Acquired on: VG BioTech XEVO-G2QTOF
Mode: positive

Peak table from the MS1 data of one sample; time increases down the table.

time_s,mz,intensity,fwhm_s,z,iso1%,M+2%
308,406.277,3.9e2,10,-,-,-
308,575.296,3.1e2,8,-,-,-
308,130.965,2.5e2,11,-,-,-
308,110.020,2.4e2,8,-,-,-
308,821.343,2.2e2,9,-,-,-
308,271.208,1.8e2,11,-,-,-
308,130.008,1.5e2,8,-,-,-
309,501.325,6.4e2,4,-,-,-
309,453.259,4.8e2,3,-,-,-
309,443.284,4.3e2,5,-,-,-
309,251.184,3.4e2,6,-,-,-
309,151.078,3.3e2,5,-,-,-
309,754.311,2.7e2,6,-,-,-
309,535.248,2.3e2,11,-,-,-
309,698.279,1.8e2,5,-,-,-
309,800.390,1.5e2,4,-,-,-
310,187.096,6.1e2,6,-,-,-
310,517.318,6.1e2,5,-,-,-
310,442.316,4.2e2,3,-,-,-
310,467.247,3.8e2,8,-,-,-
310,765.363,3.7e2,7,-,-,-
310,407.296,3.3e2,5,-,-,-
310,706.369,2.7e2,4,-,-,-
310,737.359,2.2e2,8,-,-,-
310,169.979,1.8e2,40,-,-,-
310,269.194,1.7e2,7,-,-,-
310,290.092,1.5e2,7,-,-,-
310,753.337,5.0e2,8,-,-,-
310,443.322,4.1e2,6,-,-,-
310,1069.320,3.0e2,6,2,106,-
310,130.968,2.7e2,11,-,-,-
310,547.189,2.7e2,8,-,-,-
310,155.108,1.9e2,7,-,-,-
310,121.101,1.8e2,16,-,-,-
310,285.182,1.5e2,16,-,-,-
311,149.134,6.2e2,12,-,-,-
311,535.231,6.0e2,4,-,-,-
311,177.053,4.5e2,11,-,-,-
311,251.142,1.8e2,13,-,-,-
311,293.210,1.5e2,5,-,-,-
313,787.313,6.2e2,8,-,-,-
313,541.205,4.5e2,15,-,-,-
313,285.221,1.5e2,14,-,-,-
313,509.179,1.4e2,6,-,-,-
315,470.251,4.1e2,13,-,-,-
315,884.075,4.0e2,5,-,-,-
315,531.202,3.5e2,15,-,-,-
317,569.229,7.5e2,9,-,-,-
317,135.116,6.7e2,8,-,-,-
317,235.169,5.5e2,12,-,-,-
317,423.258,2.4e2,14,-,-,-
317,153.127,1.7e2,54,-,-,-
318,568.229,8.5e2,9,-,-,-
318,1051.469,6.6e2,9,-,-,-
318,415.223,6.3e2,10,-,-,-
318,452.252,5.8e2,12,-,-,-
318,433.236,5.5e2,12,-,-,-
318,1188.461,3.4e2,9,-,-,-
318,233.149,1.8e2,12,-,-,-
318,109.102,1.7e2,12,-,-,-
320,1107.501,6.0e2,17,-,-,-
320,586.210,5.9e2,21,-,-,-
320,618.260,4.3e2,21,-,-,-
320,433.230,3.9e2,23,-,-,-
320,990.511,2.0e2,7,-,-,-
322,433.221,5.3e2,11,-,-,-
322,311.200,2.9e2,10,-,-,-
322,1035.474,1.9e2,9,-,-,-
324,987.519,5.6e2,13,-,-,-
324,503.212,5.3e2,10,-,-,-
324,1130.393,3.3e2,14,-,-,-
324,1149.430,3.2e2,14,-,-,-
324,511.184,2.7e2,14,-,-,-
324,293.196,2.7e2,11,-,-,-
324,1130.433,2.3e2,8,-,-,-
324,109.063,1.9e2,14,-,-,-
326,1005.516,8.9e2,12,1,51,39
326,1152.455,7.4e2,11,-,-,-
326,143.069,6.3e2,10,-,-,-
326,187.096,5.8e2,15,-,-,-
326,283.206,5.5e2,11,-,-,-
326,1053.485,5.3e2,11,-,-,-
326,1147.422,5.2e2,15,-,-,-
326,751.307,5.0e2,14,-,-,-
326,125.060,4.3e2,20,-,-,-
326,231.049,4.3e2,14,-,-,-
326,95.084,3.9e2,21,-,-,-
326,1454.081,3.8e2,11,-,-,-
326,1031.444,3.4e2,5,1,59,-
326,1125.497,2.6e2,15,-,-,-
326,1073.489,2.4e2,11,-,-,-
326,969.482,2.2e2,8,-,-,-
327,1071.493,9.0e2,11,-,-,-
327,151.075,8.3e2,15,-,-,-
327,1192.450,8.3e2,17,2,135,-
327,1453.584,7.8e2,10,-,-,-
327,281.153,7.6e2,21,-,-,-
327,107.085,7.2e2,22,-,-,-
327,1023.519,6.6e2,11,-,-,-
327,379.118,5.1e2,14,-,-,-
327,1162.472,5.1e2,8,-,-,-
327,1119.571,5.1e2,8,-,-,-
327,1462.599,4.7e2,11,-,-,-
327,459.311,4.6e2,13,-,-,-
327,1493.060,4.5e2,10,2,144,-
327,1042.525,4.1e2,8,-,-,-
327,1444.584,3.1e2,14,-,-,-
327,548.325,3.1e2,15,-,-,-
327,1445.092,2.6e2,8,-,-,-
327,1143.461,2.4e2,15,2,132,-
327,141.091,1.7e2,29,-,-,-
327,587.215,1.5e2,10,-,-,-
330,1153.476,7.1e2,11,-,-,-
330,1463.083,4.4e2,8,-,-,-
330,1153.977,4.3e2,10,-,-,-
330,124.081,4.3e2,14,-,-,-
330,367.124,2.7e2,11,-,-,-
330,457.276,1.4e2,15,-,-,-
332,421.272,8.8e2,8,-,-,-
332,1069.461,6.2e2,16,-,-,-
332,639.191,4.0e2,12,-,-,-
332,457.298,3.6e2,11,-,-,-
332,318.172,2.1e2,17,-,-,-
333,618.245,2.2e2,9,-,-,-
335,626.262,5.4e2,10,-,-,-
335,470.245,3.4e2,13,-,-,-
335,215.182,2.5e2,29,-,-,-
335,215.143,1.3e2,15,-,-,-
338,719.316,3.5e2,7,-,-,-
338,285.187,2.3e2,34,-,-,-
338,644.276,1.6e2,15,-,-,-
339,149.133,6.1e2,6,-,-,-
339,661.395,5.8e2,10,-,-,-
339,594.250,3.3e2,7,-,-,-
339,644.386,2.2e2,6,-,-,-
339,499.247,2.0e2,10,-,-,-
339,163.039,1.6e2,13,-,-,-
340,221.191,8.9e2,9,-,-,-
340,417.241,3.4e2,4,-,-,-
340,233.190,3.4e2,15,-,-,-
340,724.356,1.7e2,11,-,-,-
340,175.147,1.4e2,9,-,-,-
341,205.069,7.5e2,10,-,-,-
341,158.961,6.0e2,11,-,-,-
341,127.039,5.6e2,15,-,-,-
341,109.027,3.4e2,12,-,-,-
342,708.381,8.1e2,10,-,-,-
342,549.329,3.3e2,7,-,-,-
342,237.185,1.8e2,15,-,-,-
342,1056.530,1.6e2,13,-,-,-
345,1352.600,7.1e2,6,-,-,-
345,281.149,6.7e2,11,-,-,-
345,703.328,6.5e2,9,-,-,-
345,1333.611,5.4e2,11,-,-,-
345,750.384,4.9e2,6,-,-,-
345,273.220,4.8e2,6,-,-,-
345,171.101,4.3e2,16,-,-,-
345,1069.485,4.2e2,14,-,-,-
345,290.088,3.9e2,8,-,-,-
347,590.281,6.8e2,11,-,-,-
347,603.284,1.4e2,19,-,-,-
348,937.510,8.0e2,8,-,-,-
348,1085.472,7.8e2,12,-,-,-
348,955.516,7.4e2,9,1,53,-
348,534.203,5.2e2,6,-,-,-
348,514.197,4.0e2,8,-,-,-
348,379.120,3.7e2,6,-,-,-
348,217.195,3.6e2,16,-,-,-
348,867.399,2.4e2,14,-,-,-
348,109.065,2.0e2,17,-,-,-
350,602.263,8.6e2,10,-,-,-
350,955.524,8.0e2,15,1,49,-
350,1056.497,6.0e2,10,-,-,-
350,991.550,4.2e2,10,-,-,-
350,1160.473,3.8e2,9,-,-,-
350,305.248,3.1e2,12,-,-,-
350,983.369,2.8e2,8,-,-,-
350,1461.582,2.6e2,8,2,134,-
350,1130.481,2.1e2,9,-,-,-
350,1155.462,2.0e2,9,-,-,-
353,488.261,6.3e2,12,-,-,-
353,151.075,5.5e2,12,-,-,-
353,221.187,2.3e2,13,-,-,-
353,95.085,2.2e2,16,-,-,-
354,267.172,5.4e2,22,-,-,-
354,623.192,4.2e2,13,-,-,-
354,630.294,3.7e2,12,-,-,-
354,1051.467,2.5e2,6,-,-,-
354,505.298,1.4e2,9,-,-,-
356,733.385,3.1e2,8,-,-,-
356,533.337,2.0e2,13,-,-,-
358,574.282,5.2e2,11,-,-,-
358,267.177,4.2e2,8,-,-,-
360,423.290,6.7e2,9,-,-,-
360,459.312,4.9e2,7,-,-,-
360,440.289,3.2e2,6,-,-,-
360,421.274,1.7e2,8,-,-,-
360,703.328,1.4e2,10,-,-,-
361,1104.602,2.5e2,15,-,-,-
361,1009.562,2.0e2,20,-,-,-
